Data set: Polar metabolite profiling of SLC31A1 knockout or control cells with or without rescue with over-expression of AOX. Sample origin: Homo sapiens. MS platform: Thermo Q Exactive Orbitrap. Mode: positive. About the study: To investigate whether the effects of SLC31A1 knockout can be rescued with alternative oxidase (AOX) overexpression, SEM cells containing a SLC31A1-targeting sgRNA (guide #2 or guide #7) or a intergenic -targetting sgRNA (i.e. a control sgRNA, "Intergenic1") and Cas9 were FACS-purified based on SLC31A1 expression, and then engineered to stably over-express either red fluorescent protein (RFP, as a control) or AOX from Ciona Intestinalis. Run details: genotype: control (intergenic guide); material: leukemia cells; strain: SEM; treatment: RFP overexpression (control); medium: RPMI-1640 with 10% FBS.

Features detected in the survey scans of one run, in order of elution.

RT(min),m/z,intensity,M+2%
11.92,490.140,9.7e4,-
11.92,710.503,6.5e4,-
11.92,474.097,5.4e4,-
11.92,246.061,3.6e4,-
11.92,236.998,3.6e4,-
11.95,710.216,1.6e5,-
11.95,710.359,1.2e5,-
11.95,993.703,9.6e4,-
11.95,585.128,6.7e4,-
11.95,621.565,5.1e4,-
11.95,567.116,3.7e4,-
11.95,646.142,3.6e4,-
11.95,284.991,3.0e4,-
11.95,379.024,2.6e4,-
11.98,357.042,1.9e5,-
11.98,828.588,8.0e4,-
11.98,352.086,6.8e4,-
11.98,362.082,6.5e4,-
11.98,994.103,5.9e4,-
11.98,618.146,5.2e4,-
11.98,602.156,4.8e4,-
11.98,266.051,4.3e4,-
11.98,621.440,4.3e4,-
11.98,993.100,3.5e4,-
11.98,175.181,3.3e4,-
11.98,373.016,2.7e4,-
12.00,710.073,2.4e5,-
12.00,709.787,1.7e5,-
12.00,828.420,1.3e5,-
12.00,529.081,6.5e4,-
12.00,341.002,4.7e4,-
12.00,621.189,4.2e4,-
12.00,607.111,3.8e4,-
12.00,515.102,3.3e4,-
12.00,493.059,2.8e4,-
12.00,348.069,2.8e4,-
12.00,315.034,2.7e4,-
12.00,577.100,2.5e4,-
12.03,398.995,1.0e5,-
12.03,606.084,9.2e4,-
12.03,269.029,5.7e4,-
12.03,237.170,2.9e4,-
12.03,420.085,2.5e4,-
12.05,554.133,3.7e4,-
12.05,292.988,3.6e4,-
12.05,994.303,3.5e4,-
12.05,505.120,2.4e4,-
12.08,320.060,1.7e5,-
12.08,993.502,1.2e5,-
12.08,208.045,6.1e4,-
12.08,505.958,5.4e4,-
12.08,493.096,4.1e4,-
12.08,397.097,4.0e4,-
12.08,523.129,3.0e4,-
12.08,433.038,2.5e4,-
12.10,405.043,2.1e5,-
12.10,382.078,1.6e5,-
12.10,488.124,1.6e5,-
12.10,709.643,7.9e4,-
12.10,427.025,5.5e4,-
12.10,475.107,5.1e4,-
12.10,342.042,5.0e4,-
12.10,404.047,4.8e4,-
12.10,383.060,4.1e4,-
12.10,505.974,3.5e4,-
12.10,500.125,3.2e4,-
12.10,365.050,3.1e4,-
12.10,256.176,2.9e4,-
12.10,546.989,2.8e4,-
12.10,186.149,2.5e4,-
12.10,116.107,2.4e4,-
12.10,512.105,2.4e4,-
12.13,399.092,2.2e5,-
12.13,828.754,5.8e4,-
12.13,621.314,5.5e4,-
12.13,423.076,4.6e4,-
12.13,407.100,2.7e4,-
12.13,112.051,2.4e4,-
12.15,463.071,1.9e5,-
12.15,458.114,6.9e4,-
12.15,381.081,4.3e4,-
12.18,306.093,3.0e5,-
12.18,485.053,1.6e5,-
12.18,328.074,1.0e5,-
12.18,489.086,5.1e4,-
12.18,508.129,4.0e4,-
12.18,501.029,3.8e4,-
12.18,393.065,2.6e4,-
12.20,159.186,5.9e4,-
12.20,539.119,4.4e4,-
12.20,578.135,3.3e4,-
12.20,467.100,2.9e4,-
12.23,462.036,4.1e4,-
12.23,560.123,3.9e4,-
12.23,491.064,3.4e4,-
12.23,519.097,3.1e4,-
12.23,398.091,3.0e4,-
12.23,429.024,3.0e4,-
12.23,386.109,2.7e4,-
12.23,430.118,2.5e4,-
12.23,186.197,2.4e4,-
12.26,407.042,3.6e5,-
12.26,468.097,5.9e4,-
12.26,423.017,5.5e4,-
12.26,321.044,4.4e4,-
12.26,549.109,3.8e4,-
12.26,732.179,3.1e4,-
12.28,189.160,1.7e5,-
12.28,601.124,7.5e4,-
12.28,367.049,3.3e4,-
12.28,160.097,2.8e4,-
12.28,174.113,2.5e4,-
12.31,311.179,3.7e4,-
12.31,347.059,3.3e4,-
12.33,397.087,1.2e5,-
12.33,433.059,5.9e4,-
12.33,450.087,5.3e4,-
12.33,284.197,3.6e4,-
12.33,327.032,3.4e4,-
12.33,473.091,3.4e4,-
12.33,402.043,3.3e4,-
12.33,528.119,3.3e4,-
12.33,521.075,3.1e4,-
12.33,635.103,3.0e4,-
12.33,473.053,2.5e4,-
12.33,505.081,2.3e4,-
12.36,600.140,4.3e4,-
12.36,531.098,3.6e4,-
12.36,396.091,3.1e4,-
12.36,612.136,3.0e4,-
12.36,200.165,2.6e4,-
12.36,595.112,2.3e4,-
12.38,424.101,1.2e5,-
12.38,405.064,4.6e4,-
12.38,541.104,2.8e4,-
12.38,510.120,2.7e4,-
12.41,498.109,7.6e4,-
12.41,584.144,4.4e4,-
12.41,178.036,2.8e4,-
12.44,453.087,9.8e4,-
12.44,429.063,3.7e4,-
12.44,511.091,3.7e4,-
12.44,589.100,3.1e4,-
12.44,830.753,3.1e4,-
12.44,186.197,2.4e4,-
12.44,445.977,2.3e4,-
12.46,116.071,2.8e5,-
12.46,369.248,1.1e5,-
12.46,475.069,1.0e5,-
12.46,191.139,3.7e4,-
12.46,621.565,3.3e4,-
12.46,409.058,3.2e4,-
12.46,207.124,2.7e4,-
12.46,142.086,2.6e4,-
12.46,70.065,2.3e4,-
12.49,249.108,1.2e5,-
12.49,231.098,1.2e5,-
12.49,258.110,8.9e4,-
12.49,214.180,3.3e4,-
12.49,482.114,2.8e4,-
12.49,280.114,2.5e4,-
12.51,446.094,1.8e5,-
12.51,384.113,6.4e4,-
12.51,115.087,6.2e4,-
12.51,451.049,4.6e4,-
12.54,339.055,3.3e5,-
12.54,406.097,1.4e5,-
12.54,445.058,5.0e4,-
12.54,377.011,4.8e4,-
12.54,433.038,3.6e4,-
12.54,463.121,2.7e4,-
12.56,385.037,8.6e4,-
12.56,429.086,2.8e4,-
12.56,473.032,2.6e4,-
12.56,166.086,2.6e4,-
12.56,451.071,2.5e4,-
12.59,389.070,9.9e4,-
12.59,380.081,7.7e4,-
12.59,408.113,6.8e4,-
12.59,434.128,4.2e4,-
12.59,345.043,3.0e4,-
12.59,530.116,2.5e4,-
12.62,363.055,1.8e5,-
12.62,377.031,5.3e4,-
12.62,411.053,4.3e4,-
12.62,405.027,3.9e4,-
12.62,401.010,2.7e4,-
12.62,308.090,2.5e4,-
12.64,534.131,9.2e4,-
12.64,396.076,5.6e4,-
12.64,193.144,4.4e4,-
12.64,540.102,3.3e4,-
12.64,250.038,3.0e4,-
12.64,706.221,2.8e4,-
12.64,591.116,2.6e4,-
12.67,598.067,7.1e4,-
12.67,405.009,5.9e4,-
12.67,551.126,5.6e4,-
12.67,491.103,2.9e4,-
12.67,290.269,2.9e4,-
